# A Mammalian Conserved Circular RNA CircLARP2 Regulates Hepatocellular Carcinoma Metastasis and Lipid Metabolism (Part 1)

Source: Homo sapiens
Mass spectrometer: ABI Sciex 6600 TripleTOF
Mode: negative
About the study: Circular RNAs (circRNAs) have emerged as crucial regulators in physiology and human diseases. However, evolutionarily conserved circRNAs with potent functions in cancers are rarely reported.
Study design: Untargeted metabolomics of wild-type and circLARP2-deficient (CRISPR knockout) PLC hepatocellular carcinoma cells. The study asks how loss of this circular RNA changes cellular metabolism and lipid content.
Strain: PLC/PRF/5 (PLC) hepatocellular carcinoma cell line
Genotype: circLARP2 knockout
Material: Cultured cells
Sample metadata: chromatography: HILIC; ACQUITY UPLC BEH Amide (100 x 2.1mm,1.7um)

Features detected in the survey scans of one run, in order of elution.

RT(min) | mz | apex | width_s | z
5.68 | 364.059 | 1.2e3 | 5 | -
5.70 | 276.070 | 6.2e3 | 6 | -
5.70 | 214.032 | 4.4e3 | 8 | -
5.70 | 388.148 | 2.6e3 | 5 | -
5.70 | 501.666 | 2.3e3 | 5 | -
5.70 | 222.035 | 2.2e3 | 8 | -
5.70 | 282.057 | 1.6e3 | 4 | -
5.70 | 412.141 | 1.5e3 | 4 | -
5.70 | 398.126 | 1.4e3 | 4 | -
5.70 | 258.086 | 1.0e3 | 3 | -
5.71 | 363.073 | 2.7e3 | 8 | -
5.71 | 564.139 | 2.3e3 | 8 | -
5.71 | 339.141 | 1.5e3 | 4 | -
5.71 | 176.008 | 1.4e3 | 6 | -
5.71 | 262.095 | 1.1e3 | 8 | -
5.72 | 140.032 | 6.4e3 | 18 | -
5.72 | 482.135 | 5.8e3 | 3 | -
5.72 | 314.100 | 4.9e3 | 4 | -
5.72 | 389.059 | 3.2e3 | 4 | 1
5.72 | 118.558 | 3.1e3 | 5 | -
5.72 | 764.214 | 2.3e3 | 6 | 1
5.72 | 296.087 | 2.0e3 | 8 | -
5.72 | 189.088 | 1.9e3 | 6 | -
5.72 | 705.179 | 1.4e3 | 7 | -
5.73 | 245.095 | 9.3e3 | 5 | -
5.73 | 473.199 | 6.1e3 | 5 | 1
5.73 | 682.215 | 5.8e3 | 5 | 1
5.73 | 422.112 | 5.7e3 | 9 | -
5.73 | 623.174 | 4.8e3 | 6 | 1
5.73 | 823.254 | 2.1e3 | 5 | 1
5.73 | 277.071 | 1.4e3 | 5 | -
5.73 | 498.255 | 1.4e3 | 3 | -
5.73 | 905.250 | 1.1e3 | 6 | -
5.73 | 846.220 | 1.0e3 | 7 | -
5.74 | 572.115 | 8.3e3 | 5 | -
5.74 | 406.183 | 8.0e3 | 4 | 1
5.74 | 341.094 | 4.0e3 | 7 | -
5.74 | 244.098 | 3.1e3 | 12 | -
5.74 | 158.043 | 2.8e3 | 17 | -
5.74 | 903.460 | 1.8e3 | 5 | -
5.74 | 645.161 | 1.2e3 | 6 | -
5.74 | 698.192 | 1.0e3 | 6 | -
5.74 | 416.101 | 1.0e3 | 7 | -
5.75 | 347.073 | 7.4e3 | 5 | 1
5.75 | 332.125 | 6.7e3 | 5 | -
5.75 | 374.093 | 5.0e3 | 5 | -
5.75 | 241.011 | 4.1e3 | 5 | -
5.75 | 205.082 | 2.7e3 | 5 | -
5.75 | 117.688 | 2.6e3 | 13 | -
5.75 | 438.139 | 2.3e3 | 5 | -
5.75 | 331.122 | 2.3e3 | 5 | -
5.75 | 354.107 | 1.8e3 | 5 | -
5.75 | 212.052 | 1.7e3 | 5 | -
5.75 | 428.807 | 1.3e3 | 6 | -
5.75 | 252.054 | 1.2e3 | 8 | -
5.75 | 96.042 | 1.1e3 | 14 | -
5.75 | 483.139 | 1.1e3 | 4 | -
5.76 | 319.097 | 3.5e3 | 4 | -
5.76 | 303.053 | 1.6e3 | 11 | -
5.76 | 315.100 | 1.4e3 | 5 | -
5.77 | 314.131 | 6.5e3 | 6 | -
5.77 | 336.056 | 1.8e3 | 5 | -
5.77 | 297.049 | 1.5e3 | 8 | -
5.77 | 439.154 | 1.4e3 | 5 | 1
5.77 | 438.088 | 1.3e3 | 6 | -
5.77 | 632.189 | 1.1e3 | 5 | -
5.79 | 416.213 | 2.5e3 | 5 | 1
5.79 | 305.080 | 1.5e3 | 4 | -
5.79 | 409.122 | 1.4e3 | 6 | -
5.80 | 127.051 | 6.9e3 | 6 | -
5.80 | 268.090 | 6.2e3 | 7 | 1
5.80 | 485.196 | 2.8e3 | 6 | 1
5.80 | 131.083 | 2.7e3 | 7 | -
5.80 | 912.481 | 1.9e3 | 5 | 1
5.80 | 549.088 | 1.3e3 | 5 | -
5.81 | 513.074 | 7.1e3 | 3 | -
5.81 | 527.121 | 3.2e3 | 5 | -
5.81 | 557.147 | 2.6e3 | 7 | -
5.81 | 330.021 | 2.4e3 | 3 | -
5.81 | 244.277 | 2.1e3 | 5 | -
5.81 | 395.082 | 1.6e3 | 3 | -
5.81 | 618.272 | 1.4e3 | 3 | -
5.81 | 668.168 | 1.4e3 | 4 | -
5.81 | 215.100 | 1.3e3 | 5 | -
5.81 | 582.241 | 1.0e3 | 3 | 1
5.81 | 350.076 | 1.0e3 | 7 | -
5.82 | 78.959 | 7.9e3 | 5 | -
5.82 | 391.072 | 4.0e3 | 3 | -
5.82 | 271.091 | 2.5e3 | 3 | -
5.82 | 131.081 | 2.4e3 | 8 | -
5.82 | 296.091 | 1.3e3 | 3 | -
5.82 | 342.060 | 1.2e3 | 3 | -
5.82 | 248.969 | 1.1e3 | 9 | -
5.82 | 278.085 | 1.0e3 | 5 | -
5.83 | 334.057 | 1.3e3 | 9 | -
5.84 | 983.517 | 7.3e3 | 4 | 1
5.84 | 918.473 | 2.6e3 | 5 | 1
5.84 | 356.105 | 2.6e3 | 7 | -
5.84 | 357.178 | 2.4e3 | 6 | 1
5.84 | 158.009 | 1.9e3 | 5 | -
5.84 | 799.410 | 1.2e3 | 7 | -
5.85 | 156.027 | 4.0e3 | 12 | -
5.85 | 241.009 | 2.4e3 | 7 | -
5.85 | 321.076 | 2.4e3 | 10 | 1
5.85 | 343.123 | 1.8e3 | 10 | -
5.85 | 241.091 | 1.7e3 | 5 | -
5.85 | 469.239 | 1.5e3 | 6 | 1
5.87 | 154.062 | 8.2e3 | 7 | -
5.87 | 439.095 | 3.4e3 | 6 | -
5.87 | 406.181 | 3.3e3 | 3 | -
5.87 | 337.101 | 2.6e3 | 5 | -
5.87 | 176.009 | 2.0e3 | 11 | -
5.87 | 701.420 | 2.0e3 | 5 | 1
5.87 | 241.094 | 1.9e3 | 7 | -
5.87 | 73.799 | 1.8e3 | 7 | -
5.87 | 181.071 | 1.8e3 | 12 | -
5.87 | 339.141 | 1.6e3 | 12 | -
5.87 | 312.075 | 1.2e3 | 5 | -
5.87 | 73.029 | 1.0e3 | 13 | -
5.88 | 372.191 | 7.8e3 | 6 | -
5.88 | 726.382 | 4.1e3 | 5 | 1
5.88 | 232.094 | 3.9e3 | 4 | -
5.88 | 361.171 | 3.1e3 | 4 | 1
5.88 | 216.098 | 2.4e3 | 5 | -
5.88 | 331.160 | 2.0e3 | 5 | -
5.88 | 130.087 | 1.4e3 | 25 | -
5.88 | 137.037 | 1.3e3 | 17 | -
5.88 | 287.135 | 1.2e3 | 7 | -
5.89 | 245.093 | 8.1e3 | 7 | -
5.89 | 162.077 | 7.7e3 | 6 | 1
5.89 | 279.096 | 7.7e3 | 4 | -
5.89 | 303.117 | 3.1e3 | 7 | -
5.89 | 260.132 | 3.0e3 | 4 | -
5.89 | 213.017 | 2.6e3 | 7 | -
5.89 | 1178.585 | 2.4e3 | 6 | 1
5.89 | 331.043 | 2.2e3 | 8 | -
5.89 | 491.234 | 1.3e3 | 8 | -
5.90 | 128.034 | 7.6e3 | 5 | -
5.90 | 382.073 | 6.3e3 | 5 | 1
5.90 | 145.061 | 3.9e3 | 7 | -
5.90 | 295.101 | 2.1e3 | 9 | -
5.90 | 422.154 | 1.6e3 | 3 | -
5.90 | 202.069 | 1.2e3 | 5 | -
5.91 | 144.066 | 1.8e3 | 7 | -
5.91 | 376.070 | 1.3e3 | 5 | -
5.91 | 114.017 | 1.1e3 | 10 | -
5.92 | 460.167 | 6.1e3 | 5 | 1
5.92 | 358.161 | 3.3e3 | 4 | -
5.92 | 1046.562 | 2.0e3 | 4 | 2
5.92 | 255.109 | 1.6e3 | 6 | -
5.92 | 443.229 | 1.6e3 | 5 | -
5.92 | 203.102 | 1.1e3 | 5 | -
5.92 | 347.174 | 1.1e3 | 3 | -
5.92 | 116.928 | 1.0e3 | 26 | -
5.93 | 447.209 | 7.8e3 | 7 | 1
5.93 | 341.110 | 4.9e3 | 4 | 1
5.93 | 1046.821 | 3.2e3 | 4 | 2
5.93 | 161.055 | 1.7e3 | 4 | -
5.93 | 94.980 | 1.4e3 | 21 | -
5.93 | 363.073 | 1.2e3 | 3 | -
5.94 | 220.080 | 1.6e3 | 8 | -
5.94 | 242.077 | 1.4e3 | 6 | -
5.96 | 76.970 | 3.3e3 | 23 | -
5.96 | 215.115 | 1.9e3 | 6 | -
5.96 | 309.073 | 1.3e3 | 7 | -
5.96 | 797.415 | 1.1e3 | 6 | -
5.97 | 787.398 | 3.3e3 | 5 | 1
5.97 | 336.093 | 2.6e3 | 5 | 1
5.97 | 382.133 | 1.3e3 | 5 | -
5.98 | 418.111 | 5.1e3 | 5 | -
5.98 | 445.128 | 5.0e3 | 8 | 1
5.98 | 102.056 | 4.8e3 | 5 | -
5.98 | 221.064 | 1.9e3 | 4 | -
5.98 | 420.110 | 1.6e3 | 7 | -
5.98 | 456.137 | 1.3e3 | 5 | 1
5.98 | 228.062 | 1.0e3 | 7 | -
6.00 | 445.134 | 4.2e3 | 8 | 1
6.00 | 171.075 | 2.4e3 | 5 | -
6.02 | 327.166 | 3.8e3 | 5 | 1
6.02 | 248.972 | 1.2e3 | 10 | -
6.03 | 193.035 | 2.3e3 | 14 | -
6.03 | 281.110 | 2.2e3 | 4 | -
6.03 | 241.118 | 1.1e3 | 5 | -
6.04 | 548.254 | 4.7e3 | 5 | 1
6.04 | 601.299 | 2.9e3 | 4 | 1
6.04 | 331.041 | 2.2e3 | 7 | -
6.04 | 227.066 | 1.6e3 | 5 | -
6.04 | 473.234 | 1.3e3 | 9 | 1
6.04 | 536.207 | 1.2e3 | 5 | 1
6.06 | 428.179 | 1.0e3 | 5 | -
6.07 | 305.076 | 4.7e3 | 7 | 1
6.07 | 544.275 | 2.8e3 | 4 | 1
6.07 | 286.100 | 2.7e3 | 5 | -
6.07 | 191.066 | 1.7e3 | 6 | -
6.07 | 249.016 | 1.6e3 | 8 | 1
6.07 | 127.051 | 1.5e3 | 8 | -
6.07 | 351.069 | 1.5e3 | 6 | -
6.07 | 680.315 | 1.2e3 | 8 | 1
6.08 | 145.062 | 7.1e3 | 8 | 1
6.08 | 265.082 | 4.4e3 | 5 | 1
